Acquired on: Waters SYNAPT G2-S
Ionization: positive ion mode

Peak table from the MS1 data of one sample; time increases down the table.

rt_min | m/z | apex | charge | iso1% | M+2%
0.38 | 170.118 | 3.8e2 | - | - | -
0.44 | 689.197 | 8.0e2 | - | - | -
0.44 | 167.155 | 4.0e2 | - | - | -
0.44 | 415.251 | 3.7e2 | - | - | -
0.44 | 489.056 | 3.4e2 | - | - | -
0.52 | 298.048 | 4.1e2 | - | - | -
0.52 | 751.565 | 2.7e2 | - | - | -
0.58 | 210.181 | 5.4e2 | - | - | -
0.58 | 283.049 | 5.1e2 | - | - | -
0.58 | 268.978 | 3.9e2 | - | - | -
0.58 | 347.313 | 3.5e2 | - | - | -
0.58 | 290.013 | 2.9e2 | - | - | -
0.63 | 429.088 | 9.0e2 | - | - | -
0.63 | 585.289 | 5.2e2 | - | - | -
0.63 | 167.034 | 4.5e2 | - | - | -
0.63 | 324.324 | 3.4e2 | - | - | -
0.71 | 824.753 | 4.2e2 | - | - | -
0.71 | 794.717 | 3.5e2 | - | - | -
0.71 | 787.599 | 3.3e2 | - | - | -
0.71 | 401.212 | 3.2e2 | - | - | -
0.71 | 431.087 | 3.0e2 | - | - | -
0.71 | 358.013 | 2.6e2 | - | - | -
0.71 | 362.371 | 2.2e2 | - | - | -
0.77 | 725.214 | 1.3e3 | - | - | -
0.77 | 192.139 | 6.0e2 | - | - | -
0.77 | 193.145 | 5.5e2 | - | - | -
0.77 | 351.103 | 5.3e2 | - | - | -
0.77 | 238.181 | 3.5e2 | - | - | -
0.77 | 365.135 | 3.5e2 | - | - | -
0.77 | 297.217 | 3.4e2 | - | - | -
0.77 | 153.091 | 3.0e2 | - | - | -
0.77 | 311.201 | 3.0e2 | - | - | -
0.77 | 424.360 | 2.6e2 | - | - | -
0.77 | 191.000 | 2.4e2 | - | - | -
0.85 | 663.456 | 1.8e3 | - | - | -
0.85 | 380.295 | 4.9e2 | - | - | -
0.85 | 214.250 | 4.6e2 | - | - | -
0.85 | 763.175 | 3.7e2 | - | - | -
0.85 | 376.356 | 3.5e2 | - | - | -
0.85 | 357.239 | 3.3e2 | - | - | -
